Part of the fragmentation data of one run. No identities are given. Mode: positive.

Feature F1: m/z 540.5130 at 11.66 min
[133.088,15] [256.265,100] [283.265,10] [293.142,31] [309.023,17] [311.292,65] [311.306,15] [352.875,10] [432.180,9] [458.963,12]

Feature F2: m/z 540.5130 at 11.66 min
[177.115,10] [202.051,13] [256.264,100] [262.873,11] [283.176,19] [284.289,45] [284.309,39] [311.291,11] [327.211,32] [431.960,13]

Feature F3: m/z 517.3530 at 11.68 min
[206.153,16] [292.250,77] [295.177,17] [296.171,19] [318.212,16] [361.171,26] [381.970,18] [517.346,100]

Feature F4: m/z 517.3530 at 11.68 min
[300.969,92] [301.211,64] [393.112,67] [393.136,54] [393.958,74] [425.135,56] [434.139,51] [459.255,59] [477.256,51] [500.266,100]

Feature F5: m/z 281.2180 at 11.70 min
[69.070,14] [85.028,100] [85.034,43] [97.071,6] [107.087,7] [109.096,6] [123.021,14] [128.059,9] [201.046,6] [203.056,11]

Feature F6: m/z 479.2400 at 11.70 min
[82.891,10] [156.050,24] [156.056,62] [157.067,23] [255.109,9] [305.151,16] [317.158,13] [318.164,100] [367.144,49] [367.164,15]

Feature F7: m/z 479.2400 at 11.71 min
[156.052,12] [156.061,14] [157.060,33] [289.066,7] [318.164,100] [319.180,22] [322.008,7] [330.699,9] [367.142,54] [368.144,13]

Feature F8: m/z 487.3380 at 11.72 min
[192.986,76] [222.122,54] [263.078,62] [269.186,70] [284.974,57] [379.053,62] [387.837,100] [469.284,92] [473.147,89] [479.535,59]

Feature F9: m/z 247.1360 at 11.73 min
[67.054,3] [83.067,7] [93.070,7] [107.068,7] [119.091,6] [124.085,100] [124.095,95] [125.084,8] [148.088,30] [179.002,7]

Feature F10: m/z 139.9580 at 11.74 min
[57.937,10] [80.969,17] [80.976,44] [84.079,9] [94.066,6] [98.966,21] [100.078,100] [125.083,5]

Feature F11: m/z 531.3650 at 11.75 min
[67.062,100] [281.188,58] [303.118,79] [329.185,61] [403.801,64] [412.887,73] [429.023,79] [491.091,100] [497.960,58] [503.323,61]

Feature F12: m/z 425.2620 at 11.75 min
[89.061,59] [127.989,32] [133.990,100] [156.949,44] [164.931,25] [189.047,33] [197.009,33] [207.062,30] [365.191,36] [425.258,45]

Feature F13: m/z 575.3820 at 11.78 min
[182.999,32] [285.187,31] [321.892,63] [366.742,32] [373.870,44] [431.156,37] [473.318,59] [526.195,32] [529.343,58] [536.883,100]

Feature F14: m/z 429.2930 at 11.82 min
[90.976,73] [98.914,69] [136.052,88] [207.130,96] [249.147,77] [287.092,73] [330.242,69] [337.931,100]

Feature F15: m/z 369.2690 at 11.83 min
[73.052,33] [112.046,46] [124.115,34] [137.054,82] [177.097,54] [191.100,28] [193.086,52] [207.097,51] [207.109,100] [209.007,51]

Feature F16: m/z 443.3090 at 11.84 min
[116.988,69] [136.053,71] [184.895,98] [228.129,45] [257.055,100] [278.009,48] [317.030,50] [337.153,50] [370.194,55] [440.260,57]

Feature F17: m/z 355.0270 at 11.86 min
[81.075,59] [108.972,100] [154.970,63] [165.859,55] [170.065,51] [177.095,49] [179.109,57] [254.876,55] [266.999,92] [299.138,65]

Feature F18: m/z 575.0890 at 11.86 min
[75.049,45] [259.097,38] [273.103,39] [363.784,24] [367.163,100] [401.011,25] [401.238,24] [540.406,28] [540.716,36] [575.092,28]

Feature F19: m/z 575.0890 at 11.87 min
[119.009,40] [243.857,52] [271.098,37] [301.158,30] [303.947,32] [355.108,100] [356.880,33] [456.435,40] [475.810,35] [483.009,59]

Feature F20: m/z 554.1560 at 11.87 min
[207.039,7] [223.063,32] [223.077,7] [224.064,6] [267.001,17] [281.054,20] [355.072,100] [356.070,22] [356.085,10] [371.103,21]

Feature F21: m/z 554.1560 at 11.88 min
[207.034,5] [223.064,34] [224.068,7] [266.999,11] [281.055,26] [282.054,6] [355.071,100] [356.066,18] [356.082,9] [371.105,16]

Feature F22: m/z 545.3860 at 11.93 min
[107.971,53] [137.024,100] [180.981,43] [234.024,41] [269.046,57] [370.035,43] [387.982,43] [401.939,53] [499.301,43] [504.335,45]

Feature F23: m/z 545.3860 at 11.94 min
[257.192,46] [295.351,48] [320.156,46] [339.048,88] [357.204,42] [371.214,42] [376.722,48] [463.768,100] [477.239,44] [502.419,48]

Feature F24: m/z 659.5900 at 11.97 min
[134.086,85] [302.885,100] [381.066,88] [544.962,69]

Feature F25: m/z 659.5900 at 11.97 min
[101.063,45] [345.311,37] [362.942,86] [391.936,41] [416.268,100] [487.339,51] [517.293,37] [573.868,39] [577.962,37] [578.949,49]

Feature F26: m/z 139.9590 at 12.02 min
[57.935,9] [69.036,13] [80.975,35] [94.064,6] [98.059,4] [98.963,4] [98.984,5] [100.076,100] [100.082,29]

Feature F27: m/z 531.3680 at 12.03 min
[133.979,38] [135.047,100] [191.916,41] [242.983,34] [243.103,36] [246.884,56] [295.812,57] [321.905,80] [462.990,46] [491.294,38]

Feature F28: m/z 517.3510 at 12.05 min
[82.950,11] [107.970,20] [141.989,12] [215.143,14] [331.091,20] [357.869,13] [419.249,13] [428.230,21] [444.431,16] [517.357,100]

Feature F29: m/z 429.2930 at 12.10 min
[90.981,49] [158.966,53] [242.896,100] [257.190,49] [258.920,40] [261.137,44] [291.166,100] [311.303,49] [369.214,42] [384.341,47]

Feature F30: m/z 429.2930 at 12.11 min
[165.048,76] [165.060,100] [191.144,32] [194.072,30] [221.028,32] [322.997,47] [329.104,58] [388.887,35] [412.296,45] [421.178,32]

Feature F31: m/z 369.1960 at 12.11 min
[81.075,59] [136.056,47] [150.065,41] [150.071,36] [179.106,37] [235.125,100] [253.108,47] [311.080,42] [311.179,41] [319.193,62]

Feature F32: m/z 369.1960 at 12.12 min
[91.059,51] [119.093,100] [125.020,80] [149.097,63] [164.115,53] [231.069,90] [285.197,53] [311.294,78] [337.199,59] [369.198,61]

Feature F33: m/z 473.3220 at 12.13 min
[161.129,46] [190.051,46] [215.023,54] [231.948,100] [245.113,56] [271.062,46] [362.176,79] [455.182,79]

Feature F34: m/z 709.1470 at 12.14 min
[200.961,9] [283.838,6] [292.183,6] [305.191,6] [373.017,8] [374.145,9] [455.241,7] [485.410,7] [692.458,7] [709.142,100]

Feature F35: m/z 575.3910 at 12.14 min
[80.948,58] [163.146,63] [240.867,47] [312.844,47] [324.392,44] [343.219,42] [345.207,53] [380.045,42] [405.184,56] [529.333,100]

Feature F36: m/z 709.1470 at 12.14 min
[258.956,4] [331.993,4] [355.182,3] [395.030,5] [506.998,8] [550.960,4] [600.153,3] [607.428,11] [663.457,4] [709.151,100]

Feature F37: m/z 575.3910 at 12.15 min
[80.949,44] [87.041,46] [112.111,46] [185.054,49] [242.841,59] [303.065,46] [367.158,100] [425.319,59] [441.283,49] [452.785,46]

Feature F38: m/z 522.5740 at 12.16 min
[95.087,83] [135.078,58] [191.995,72] [201.061,92] [239.071,67] [248.147,69] [270.308,97] [410.387,58] [463.282,100] [506.290,72]

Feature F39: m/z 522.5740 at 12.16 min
[133.079,51] [147.065,42] [177.113,38] [245.120,45] [247.165,40] [303.191,51] [435.322,53] [441.283,42] [481.296,100] [490.364,45]

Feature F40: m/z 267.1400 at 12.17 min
[80.973,9] [81.071,10] [95.083,5] [98.985,100] [98.995,13] [105.071,6] [139.128,6] [167.081,8] [239.044,5] [252.137,5]

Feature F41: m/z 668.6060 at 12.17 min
[223.050,4] [283.247,7] [283.263,48] [283.272,16] [311.298,45] [312.316,7] [497.109,4] [527.108,5] [651.375,4] [668.613,100]

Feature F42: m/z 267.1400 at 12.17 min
[79.059,7] [80.976,19] [80.983,18] [83.084,6] [85.065,6] [98.985,100] [98.993,16] [138.095,9] [210.221,10] [222.086,7]

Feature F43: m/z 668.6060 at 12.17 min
[131.163,9] [151.079,11] [204.981,9] [251.160,22] [283.262,100] [284.263,9] [284.278,20] [311.296,76] [312.291,20] [312.305,14]

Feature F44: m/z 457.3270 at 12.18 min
[140.067,94] [140.104,100] [177.130,100] [223.885,58] [244.896,73] [264.904,67] [269.864,55] [295.168,55] [373.135,85]

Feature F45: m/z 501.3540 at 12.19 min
[89.056,21] [135.091,40] [167.052,32] [175.030,27] [175.069,23] [295.176,27] [295.198,33] [308.869,35] [466.350,24] [474.259,100]

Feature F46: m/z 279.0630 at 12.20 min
[173.057,2] [201.046,100] [202.051,11]

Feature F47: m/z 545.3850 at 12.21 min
[200.973,68] [247.136,36] [268.107,27] [299.980,46] [345.222,23] [371.239,32] [425.973,25] [455.990,28] [463.861,28] [545.390,100]

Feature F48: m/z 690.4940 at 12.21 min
[301.098,4] [395.327,7] [462.235,4] [540.846,4] [549.483,100] [549.505,38] [550.486,36] [550.505,21] [591.610,4] [663.411,6]

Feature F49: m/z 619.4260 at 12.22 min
[107.058,10] [233.909,5] [240.199,13] [251.173,6] [310.314,7] [362.021,5] [390.201,5] [423.086,8] [426.205,9] [619.435,100]

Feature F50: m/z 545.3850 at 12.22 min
[205.049,100] [215.037,46] [217.121,42] [370.056,65] [418.773,44] [464.207,63] [498.368,44] [516.262,46] [517.228,44] [527.213,46]

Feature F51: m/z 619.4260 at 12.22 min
[359.211,8] [419.408,8] [469.945,6] [518.940,7] [522.203,5] [549.820,9] [574.405,7] [584.512,5] [603.211,7] [619.433,100]

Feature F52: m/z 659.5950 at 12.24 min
[89.061,42] [222.143,44] [288.826,42] [349.016,51] [375.186,72] [408.185,72] [445.294,47] [491.259,77] [578.966,44] [642.949,100]

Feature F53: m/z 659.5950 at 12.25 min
[161.014,4] [172.077,4] [243.954,4] [313.989,5] [348.049,4] [375.146,3] [457.001,3] [491.281,3] [640.901,3] [659.603,100]

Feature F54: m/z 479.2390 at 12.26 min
[96.924,14] [156.055,47] [157.064,47] [183.083,19] [317.149,15] [318.160,100] [319.174,31] [367.127,55] [367.142,18] [479.245,31]

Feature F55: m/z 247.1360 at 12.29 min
[83.068,7] [84.964,10] [107.061,4] [117.070,3] [124.087,100] [124.093,38] [125.096,3] [148.088,18] [177.141,2] [219.055,3]

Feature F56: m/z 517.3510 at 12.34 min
[129.063,82] [147.035,79] [205.034,100] [228.069,95] [279.167,66] [299.202,89] [301.924,66] [317.137,89] [349.168,66] [477.304,71]

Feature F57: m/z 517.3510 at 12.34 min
[171.997,52] [215.143,52] [218.110,39] [265.190,44] [304.998,36] [417.268,37] [418.259,34] [436.983,42] [499.344,43] [517.344,100]

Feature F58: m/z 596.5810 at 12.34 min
[135.116,34] [220.975,24] [221.191,24] [223.087,23] [273.091,36] [283.265,100] [319.236,29] [340.361,52] [442.989,29] [538.318,45]

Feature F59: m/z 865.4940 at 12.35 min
[259.126,3] [305.321,3] [445.958,3] [458.738,4] [575.744,3] [584.916,3] [603.775,3] [823.577,4] [829.073,3] [865.487,100]

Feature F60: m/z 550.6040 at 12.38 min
[97.106,97] [137.065,52] [148.017,50] [204.021,70] [239.251,92] [262.008,50] [269.862,100] [291.178,55] [384.202,50] [453.333,50]

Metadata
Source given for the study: cover crops
Preparation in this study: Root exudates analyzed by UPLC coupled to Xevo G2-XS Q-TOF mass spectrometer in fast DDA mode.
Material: root exudate
Study: CoverCrop RootExudates LCMS/MS DDA
Keywords: cover crops
